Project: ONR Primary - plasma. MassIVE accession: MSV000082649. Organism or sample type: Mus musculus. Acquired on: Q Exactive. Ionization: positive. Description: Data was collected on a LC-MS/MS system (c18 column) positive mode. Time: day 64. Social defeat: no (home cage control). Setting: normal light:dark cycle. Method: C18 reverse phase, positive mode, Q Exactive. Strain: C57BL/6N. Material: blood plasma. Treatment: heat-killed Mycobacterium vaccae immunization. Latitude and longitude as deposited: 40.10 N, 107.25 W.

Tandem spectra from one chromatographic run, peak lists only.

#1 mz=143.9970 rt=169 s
84.9599 | 1000
122.0194 | 534
102.9704 | 197
120.0237 | 140
120.9810 | 81
121.9663 | 77
97.0077 | 77
134.0127 | 21
56.9653 | 20

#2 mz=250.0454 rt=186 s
232.1695 | 1000
250.0450 | 514
226.9548 | 139
148.0019 | 103
120.0376 | 101
90.0472 | 95
111.8853 | 93
80.9487 | 92
64.0042 | 90

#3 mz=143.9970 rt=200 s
84.9599 | 1000
122.0193 | 471
102.9702 | 201
120.0238 | 123
121.9662 | 91
97.0076 | 75
120.9807 | 67
134.0127 | 29
116.0020 | 21

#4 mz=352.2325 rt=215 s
352.2325 | 1000
292.1993 | 705
249.1938 | 303
91.9110 | 60
322.7276 | 57
206.8891 | 49

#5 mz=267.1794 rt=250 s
267.1791 | 1000
207.1472 | 327
83.0218 | 160
208.1497 | 38
76.0086 | 23

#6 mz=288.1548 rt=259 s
288.1548 | 1000
90.9768 | 469
220.9359 | 116
280.0428 | 80
82.1027 | 75
130.9035 | 71
90.0767 | 71
151.1134 | 63
80.0572 | 60
85.9389 | 57

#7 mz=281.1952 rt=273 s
281.1943 | 1000
82.9451 | 147
221.1628 | 141
83.0217 | 81
77.0973 | 66

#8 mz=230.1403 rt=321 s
230.1400 | 1000
58.0656 | 503
84.9598 | 211
192.9113 | 150
148.0867 | 94

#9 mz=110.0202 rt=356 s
87.0041 | 1000
67.0545 | 112
96.0096 | 107
72.9374 | 106
77.9990 | 59
83.0606 | 31
69.0452 | 30
82.0653 | 23
81.0700 | 23
90.9477 | 22

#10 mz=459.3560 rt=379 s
459.3561 | 1000
362.2242 | 24
398.8943 | 24
187.2154 | 24
68.0162 | 23

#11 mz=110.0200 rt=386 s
87.0042 | 1000
96.0095 | 115
67.0546 | 110
72.9374 | 83
77.9991 | 55
69.0451 | 47
83.0603 | 36
90.9477 | 24
93.0450 | 21

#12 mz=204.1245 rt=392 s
113.9638 | 1000
204.1247 | 539
131.9744 | 329
72.9374 | 86
164.1060 | 77
125.0951 | 69
104.8926 | 41
84.9601 | 38
182.1408 | 36

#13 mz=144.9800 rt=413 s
121.9662 | 1000
62.9295 | 208
103.9556 | 127
144.9821 | 40

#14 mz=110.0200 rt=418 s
87.0041 | 1000
67.0546 | 161
72.9374 | 114
77.9990 | 79
96.0093 | 75
83.0605 | 46
81.0702 | 26
90.9479 | 24
69.0451 | 22

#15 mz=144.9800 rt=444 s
121.9662 | 1000
62.9295 | 181
103.9556 | 148
144.9823 | 29

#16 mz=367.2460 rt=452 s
367.2466 | 1000
189.0060 | 109
303.1492 | 106
173.0103 | 106
158.9955 | 78
321.1595 | 71
177.0048 | 68
131.0008 | 64
76.0477 | 56
115.9653 | 54
174.9904 | 48
215.2074 | 48

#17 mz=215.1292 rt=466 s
151.9398 | 1000
80.9481 | 915
133.9291 | 422
90.9766 | 209
189.1126 | 187
136.0864 | 113
107.8746 | 88
175.0981 | 86
73.0156 | 75

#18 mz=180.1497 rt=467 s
116.9719 | 1000
139.9879 | 284
156.9697 | 271
180.1491 | 270
148.9620 | 105
113.9639 | 83
72.9374 | 69
138.9590 | 69
98.9613 | 68
90.9479 | 55
134.0125 | 47
97.9912 | 42
131.9741 | 29
133.9538 | 27

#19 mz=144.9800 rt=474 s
121.9661 | 1000
62.9294 | 200
103.9555 | 141
144.9822 | 35

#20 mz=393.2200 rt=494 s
329.1769 | 1000
347.1876 | 408
309.1518 | 313
311.1675 | 192
307.1346 | 175
327.1613 | 162
330.1814 | 48
183.0135 | 48
244.0247 | 42
72.9375 | 40
91.9117 | 39
247.7561 | 38

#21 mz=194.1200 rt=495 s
194.1166 | 1000
135.0440 | 675
58.0656 | 216
176.1174 | 37
111.9680 | 36
152.1182 | 32
136.0860 | 28
111.0914 | 28
109.0761 | 24
56.0499 | 23
148.9764 | 23
107.0486 | 22
138.1024 | 22
95.0601 | 21

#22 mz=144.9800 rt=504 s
121.9661 | 1000
62.9294 | 205
103.9555 | 147
144.9821 | 38

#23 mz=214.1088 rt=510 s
151.9403 | 1000
80.9480 | 639
133.9286 | 375
189.1135 | 209
176.1053 | 173
124.0871 | 163
148.0876 | 150
90.9767 | 125
161.0819 | 83

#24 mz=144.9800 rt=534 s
121.9661 | 1000
62.9294 | 201
103.9556 | 152
144.9821 | 36

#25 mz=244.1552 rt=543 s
244.1562 | 1000
126.0249 | 79
217.1453 | 67
148.0870 | 61
218.1397 | 59
116.9725 | 58
137.0517 | 56
90.9583 | 50
208.1536 | 50
211.1920 | 47
82.9754 | 47
56.0499 | 44

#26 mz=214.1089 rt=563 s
151.9402 | 1000
189.1134 | 508
148.0872 | 454
133.9272 | 261
162.0894 | 255
124.0875 | 252

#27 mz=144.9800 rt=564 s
121.9662 | 1000
62.9295 | 186
103.9556 | 145
144.9823 | 37

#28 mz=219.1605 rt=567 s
219.1607 | 1000
99.9460 | 57
61.9481 | 49
179.9203 | 48

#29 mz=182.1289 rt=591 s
118.9675 | 1000
141.9833 | 267
182.1287 | 241
116.9720 | 143
150.9573 | 111
100.9569 | 85
117.9753 | 65
59.9307 | 34
112.0873 | 28
150.1028 | 26
139.9884 | 24
173.9734 | 22
164.1188 | 20

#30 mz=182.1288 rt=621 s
118.9675 | 1000
182.1288 | 419
141.9836 | 343
116.9720 | 162
150.9575 | 131
100.9569 | 79
117.9755 | 76
59.9307 | 47
126.1023 | 38
136.0870 | 35
139.9879 | 32
56.0500 | 32
112.0870 | 31
173.9747 | 23

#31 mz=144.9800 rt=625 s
121.9662 | 1000
62.9295 | 172
103.9555 | 125
103.0866 | 47

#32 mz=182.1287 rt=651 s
118.9674 | 1000
141.9833 | 396
182.1287 | 372
116.9718 | 174
150.9574 | 140
117.9755 | 53
100.9568 | 47
56.0500 | 39
112.0867 | 38
126.1032 | 26
140.9919 | 25
150.1027 | 25
136.0870 | 24
166.2031 | 24

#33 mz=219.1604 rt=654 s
219.1604 | 1000
155.9166 | 75
80.0494 | 70
130.9289 | 64
54.9521 | 52

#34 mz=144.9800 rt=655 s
121.9662 | 1000
62.9294 | 208
103.9555 | 134
120.9650 | 41
103.0866 | 21

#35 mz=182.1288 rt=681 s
118.9675 | 1000
182.1290 | 394
141.9834 | 288
150.9570 | 145
116.9719 | 133
100.9570 | 52
59.9307 | 49
126.1028 | 42
123.0915 | 39
117.9753 | 30
150.1025 | 24
56.0500 | 24
86.0986 | 21
99.0380 | 21

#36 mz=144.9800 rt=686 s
121.9661 | 1000
62.9295 | 188
103.9556 | 119
144.9820 | 34

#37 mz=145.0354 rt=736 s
122.0193 | 1000
121.9663 | 690
84.9599 | 128
62.9295 | 119
97.0077 | 91
103.9557 | 89
140.0299 | 35
104.0086 | 33
